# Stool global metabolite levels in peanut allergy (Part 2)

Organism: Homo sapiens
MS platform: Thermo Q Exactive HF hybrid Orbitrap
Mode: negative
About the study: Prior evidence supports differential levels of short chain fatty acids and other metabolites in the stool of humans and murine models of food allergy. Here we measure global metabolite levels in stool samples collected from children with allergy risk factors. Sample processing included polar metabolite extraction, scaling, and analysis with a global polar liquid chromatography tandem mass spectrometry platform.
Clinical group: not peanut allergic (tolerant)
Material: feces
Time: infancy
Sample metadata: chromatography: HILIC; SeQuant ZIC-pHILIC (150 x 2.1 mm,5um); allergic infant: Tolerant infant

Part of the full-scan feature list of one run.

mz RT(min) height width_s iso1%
260.1139 4.57 2.4e5 33 -
241.0993 4.57 1.9e5 16 -
343.2125 4.57 4.9e4 6 -
150.0013 4.57 4.3e4 25 -
641.3926 4.60 1.3e5 19 -
116.9334 4.60 1.2e5 9 -
223.1087 4.60 9.7e4 9 -
117.0548 4.62 1.8e5 11 -
207.0675 4.62 1.4e5 25 -
335.1723 4.62 1.3e5 17 -
439.2702 4.62 1.3e5 15 -
99.0441 4.62 1.2e5 29 -
107.8831 4.62 1.1e5 10 -
469.2192 4.62 1.1e5 18 -
389.1932 4.62 1.1e5 9 -
157.1229 4.62 1.1e5 6 -
281.1393 4.62 5.3e4 9 -
125.8987 4.62 4.1e4 10 -
171.1136 4.62 4.0e4 9 -
232.1184 4.65 1.5e5 14 -
161.0270 4.65 1.3e5 7 -
123.9013 4.65 1.2e5 15 -
296.1615 4.65 1.1e5 23 -
461.1855 4.65 9.5e4 15 -
208.1280 4.65 9.3e4 9 -
105.9350 4.65 9.1e4 9 -
86.3693 4.65 8.6e4 13 -
96.2318 4.65 8.3e4 15 -
77.9493 4.65 7.9e4 13 -
107.8873 4.65 6.7e4 12 -
70.7011 4.65 4.3e4 15 -
203.8687 4.65 4.1e4 7 -
220.0612 4.67 3.3e5 48 -
321.1457 4.67 3.1e5 42 -
116.9337 4.67 2.5e5 12 -
343.1986 4.67 1.6e5 23 -
232.1192 4.67 1.5e5 27 -
143.1070 4.67 1.4e5 12 -
123.0553 4.67 1.4e5 21 -
111.0189 4.67 1.1e5 8 -
107.8853 4.67 8.5e4 16 -
255.0799 4.67 8.3e4 15 -
199.0802 4.67 4.7e4 30 -
80.9641 4.67 4.1e4 9 -
486.2359 4.67 3.9e4 8 -
116.0708 4.70 3.4e5 8 -
161.5867 4.70 2.2e5 8 -
381.2286 4.70 1.6e5 18 -
657.3873 4.70 1.3e5 9 -
364.1879 4.70 1.3e5 21 -
304.0786 4.70 1.2e5 16 -
201.1124 4.70 8.4e4 14 -
467.2161 4.72 3.2e5 19 21
144.9748 4.72 1.9e5 32 -
337.1879 4.72 1.5e5 17 -
285.0729 4.72 1.4e5 19 -
101.2823 4.72 1.2e5 49 -
149.0273 4.72 1.0e5 14 -
228.1429 4.72 9.8e4 6 -
184.1100 4.72 8.8e4 17 -
268.1303 4.72 8.0e4 8 -
359.1461 4.72 7.9e4 24 -
461.2412 4.72 7.3e4 15 -
149.0890 4.72 7.2e4 11 -
170.1047 4.72 7.0e4 13 -
250.6062 4.72 6.7e4 12 -
259.1298 4.74 1.2e5 19 -
255.1602 4.74 1.2e5 15 -
279.1100 4.74 1.1e5 16 -
265.1193 4.74 1.1e5 16 -
138.0191 4.74 9.1e4 13 -
256.0897 4.74 8.7e4 17 -
315.1241 4.74 8.7e4 27 -
158.0451 4.74 7.9e4 21 -
204.0696 4.74 7.4e4 37 -
121.0756 4.74 7.2e4 11 -
77.9474 4.74 6.7e4 19 -
153.0663 4.77 3.7e5 22 -
84.0080 4.77 2.7e5 17 -
286.1776 4.77 2.5e5 35 -
262.5713 4.77 1.7e5 50 -
215.1033 4.77 1.7e5 29 -
448.2305 4.77 1.2e5 36 -
176.0378 4.77 1.1e5 16 -
469.3170 4.77 1.0e5 20 -
257.1143 4.77 9.0e4 21 -
150.0554 4.77 8.3e4 18 -
168.0490 4.77 7.0e4 21 -
342.1753 4.77 6.9e4 20 -
165.9785 4.77 6.8e4 17 -
176.0710 4.77 6.8e4 28 -
96.9685 4.80 1.3e5 14 -
113.0235 4.80 7.0e4 25 -
95.0241 4.80 6.8e4 12 -
250.1044 4.83 2.1e5 23 -
87.0586 4.83 1.7e5 6 -
189.0301 4.83 1.2e5 20 -
165.0661 4.83 7.5e4 24 -
235.1702 4.83 6.3e4 11 -
236.0927 4.83 5.5e4 11 -
